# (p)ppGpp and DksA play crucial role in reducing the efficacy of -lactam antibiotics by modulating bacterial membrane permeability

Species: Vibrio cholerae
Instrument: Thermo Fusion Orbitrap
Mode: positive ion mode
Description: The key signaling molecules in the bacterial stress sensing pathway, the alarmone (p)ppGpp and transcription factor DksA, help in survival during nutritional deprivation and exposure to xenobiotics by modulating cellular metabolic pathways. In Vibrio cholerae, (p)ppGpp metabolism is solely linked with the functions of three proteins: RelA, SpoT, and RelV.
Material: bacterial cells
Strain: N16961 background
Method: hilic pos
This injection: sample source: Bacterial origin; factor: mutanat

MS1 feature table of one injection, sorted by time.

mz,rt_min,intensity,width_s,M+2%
865.565,22.10,4.9e3,14,-
351.330,22.13,5.6e3,14,-
964.220,22.13,5.0e3,11,-
144.138,22.13,4.6e3,14,-
128.143,22.16,1.3e4,39,-
263.249,22.16,5.6e3,41,-
557.554,22.16,5.4e3,117,-
797.744,22.19,5.2e3,27,-
614.450,22.19,4.7e3,23,-
170.129,22.22,1.4e4,161,-
752.333,22.22,4.4e3,43,-
400.642,22.25,5.5e3,106,-
151.097,22.25,5.3e3,20,-
314.799,22.28,5.1e3,98,-
912.379,22.28,4.9e3,16,-
764.349,22.28,4.8e3,43,-
289.237,22.28,4.7e3,25,-
960.154,22.28,4.6e3,12,-
115.087,22.34,5.0e3,25,-
631.487,22.34,4.9e3,21,-
137.944,22.37,5.1e3,18,-
523.601,22.37,4.7e3,53,-
512.564,22.39,5.7e3,23,-
101.096,22.39,4.6e3,12,-
855.579,22.42,5.3e3,28,-
474.268,22.42,5.2e3,25,-
849.590,22.42,5.0e3,27,-
844.635,22.42,4.5e3,23,-
966.217,22.45,4.8e3,48,-
273.167,22.45,4.6e3,51,-
780.811,22.45,4.5e3,16,-
376.684,22.45,4.5e3,39,-
306.272,22.48,4.8e3,23,-
425.663,22.48,4.5e3,18,-
627.492,22.48,4.5e3,21,-
768.307,22.51,6.5e3,98,-
578.317,22.51,4.8e3,27,-
510.567,22.51,4.7e3,16,-
659.440,22.51,4.6e3,35,-
834.649,22.54,4.8e3,18,-
218.154,22.54,4.8e3,32,-
525.281,22.54,4.6e3,23,-
663.436,22.57,5.4e3,21,-
388.342,22.60,5.1e3,25,-
891.449,22.63,6.4e3,34,-
371.256,22.66,5.0e3,37,-
629.489,22.69,4.5e3,14,-
583.510,22.72,4.5e3,12,-
631.487,22.75,4.7e3,21,-
827.625,22.75,4.7e3,23,-
